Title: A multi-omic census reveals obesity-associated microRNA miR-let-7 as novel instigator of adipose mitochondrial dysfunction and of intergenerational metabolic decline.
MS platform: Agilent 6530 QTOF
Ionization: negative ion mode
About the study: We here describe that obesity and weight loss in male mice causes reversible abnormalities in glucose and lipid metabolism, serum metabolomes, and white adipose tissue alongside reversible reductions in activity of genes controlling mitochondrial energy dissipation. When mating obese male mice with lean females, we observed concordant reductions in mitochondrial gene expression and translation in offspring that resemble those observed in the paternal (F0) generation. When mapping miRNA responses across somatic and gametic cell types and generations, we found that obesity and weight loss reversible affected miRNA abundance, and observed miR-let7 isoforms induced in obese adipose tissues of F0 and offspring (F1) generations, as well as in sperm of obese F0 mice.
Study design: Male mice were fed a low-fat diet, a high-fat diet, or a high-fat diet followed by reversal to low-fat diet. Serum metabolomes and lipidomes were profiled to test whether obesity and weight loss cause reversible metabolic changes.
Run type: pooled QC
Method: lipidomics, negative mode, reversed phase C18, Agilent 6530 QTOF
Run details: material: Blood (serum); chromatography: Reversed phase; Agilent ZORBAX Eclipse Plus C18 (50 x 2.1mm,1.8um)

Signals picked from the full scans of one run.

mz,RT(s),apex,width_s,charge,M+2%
353.215,358,1.3e3,8,-,-
1090.615,358,1.2e3,6,1,-
335.038,358,1.2e3,4,-,-
224.029,359,2.5e3,4,-,-
838.638,359,2.1e3,8,1,-
800.626,359,1.5e3,6,-,-
779.621,359,1.4e3,7,-,-
988.554,359,1.3e3,7,1,-
918.622,359,2.5e3,8,-,-
906.551,359,2.1e3,6,1,-
840.581,359,1.2e3,4,1,-
907.550,359,1.2e3,5,-,-
353.208,359,1.2e3,5,-,-
622.541,359,1.2e3,8,-,-
976.624,360,2.6e3,7,1,30
309.178,360,1.8e3,6,-,-
101.009,360,1.3e3,8,-,-
1058.624,360,1.1e3,7,-,-
774.557,360,2.4e3,16,-,-
984.608,360,1.2e3,5,-,-
874.586,360,1.1e3,5,-,-
365.035,360,1.1e3,16,-,-
902.602,361,2.8e3,7,1,-
269.248,361,1.9e3,27,-,-
409.312,361,1.5e3,45,-,-
450.366,361,1.2e3,15,-,-
369.302,361,2.8e3,8,1,-
925.658,361,1.8e3,4,-,-
564.439,361,1.5e3,6,-,-
637.470,361,1.5e3,7,1,-
770.603,362,2.7e3,5,-,-
227.204,362,1.8e3,63,-,-
381.300,362,1.1e3,5,-,-
1012.560,363,2.5e3,7,1,-
760.529,363,2.4e3,13,1,-
878.564,363,1.6e3,4,-,-
511.357,364,1.4e3,7,-,-
195.085,364,1.3e3,5,-,-
1192.616,364,1.3e3,7,-,-
1189.752,364,1.2e3,5,1,-
